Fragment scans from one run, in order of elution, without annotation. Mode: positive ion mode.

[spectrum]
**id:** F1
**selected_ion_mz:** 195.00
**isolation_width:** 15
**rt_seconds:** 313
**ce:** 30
57.071 27 / 69.071 100 / 74.097 53 /
81.070 37 / 95.086 37 / 107.086 31 /
109.101 26 / 111.117 63 / 135.044 37 /
194.117 47

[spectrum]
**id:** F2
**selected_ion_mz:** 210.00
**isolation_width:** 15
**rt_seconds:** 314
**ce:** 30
57.071 68 / 69.071 39 / 81.070 50 /
95.050 46 / 95.086 65 / 121.101 38 /
141.001 75 / 149.023 100 / 158.027 51 /
202.964 48

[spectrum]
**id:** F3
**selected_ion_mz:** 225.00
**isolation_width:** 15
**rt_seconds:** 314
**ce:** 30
58.066 25 / 81.070 29 / 90.977 31 /
93.070 56 / 95.050 36 / 95.086 27 /
141.000 29 / 165.055 39 / 224.128 100 /
225.043 70

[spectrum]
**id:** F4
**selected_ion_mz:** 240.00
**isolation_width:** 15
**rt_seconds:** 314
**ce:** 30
58.066 8 / 121.029 4 / 237.054 7 /
238.061 5 / 239.070 100 / 240.073 17

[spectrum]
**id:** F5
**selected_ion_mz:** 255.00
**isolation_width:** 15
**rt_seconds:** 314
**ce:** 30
51.941 51 / 57.071 100 / 69.070 46 /
81.070 70 / 83.086 43 / 93.037 49 /
95.086 80 / 109.101 49 / 209.117 47 /
218.868 49

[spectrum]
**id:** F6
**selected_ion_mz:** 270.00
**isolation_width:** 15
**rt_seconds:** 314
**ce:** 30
51.941 44 / 57.071 100 / 69.071 59 /
71.086 54 / 81.070 69 / 83.086 50 /
93.037 48 / 95.086 82 / 109.102 49 /
218.868 85

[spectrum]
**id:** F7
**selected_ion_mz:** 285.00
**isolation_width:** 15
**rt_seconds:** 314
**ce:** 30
55.055 43 / 57.071 62 / 67.055 43 /
69.070 68 / 81.070 88 / 83.086 44 /
95.086 100 / 109.101 60 / 218.868 53 /
283.262 67

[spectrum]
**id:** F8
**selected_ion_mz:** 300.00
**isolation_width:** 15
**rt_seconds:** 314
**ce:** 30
57.071 100 / 67.055 47 / 69.070 60 /
81.070 67 / 93.037 80 / 95.086 77 /
109.101 70 / 218.868 60 / 298.346 65 /
299.062 61

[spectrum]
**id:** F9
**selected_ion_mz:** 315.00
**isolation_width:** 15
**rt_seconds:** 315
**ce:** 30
57.071 49 / 77.042 40 / 81.070 36 /
91.058 35 / 93.037 97 / 95.086 36 /
109.101 35 / 209.117 100 / 237.112 84 /
309.203 76

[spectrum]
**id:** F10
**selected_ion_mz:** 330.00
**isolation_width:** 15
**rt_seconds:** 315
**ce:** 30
75.027 27 / 81.070 4 / 93.037 100 /
94.036 5 / 95.016 7 / 95.034 4 /
325.292 39 / 326.295 12

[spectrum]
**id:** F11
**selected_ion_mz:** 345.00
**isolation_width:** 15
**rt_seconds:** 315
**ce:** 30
75.027 23 / 77.042 31 / 81.070 11 /
91.058 33 / 93.037 100 / 105.073 11 /
323.276 12 / 329.323 44 / 330.327 12 /
339.270 15

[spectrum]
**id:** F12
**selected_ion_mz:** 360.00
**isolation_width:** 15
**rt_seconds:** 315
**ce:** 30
81.070 20 / 93.037 17 / 93.070 10 /
95.086 21 / 107.086 13 / 109.101 18 /
121.101 13 / 135.117 13 / 357.279 100 /
358.282 28

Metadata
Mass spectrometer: Thermo Q Exactive Orbitrap
Sample: method: positive ion mode, C18 reversed phase; material: small molecule standard mixes; run type: standard; sample source: standards (STD); pulldowngroup: standards; chromatography: Reversed phase; Thermo Hypersil GOLD aQ C18 (100 x 2.1mm,1.9um)
Title: The native small molecule interaction landscape of transcription factors and essential enzymes in E. coli
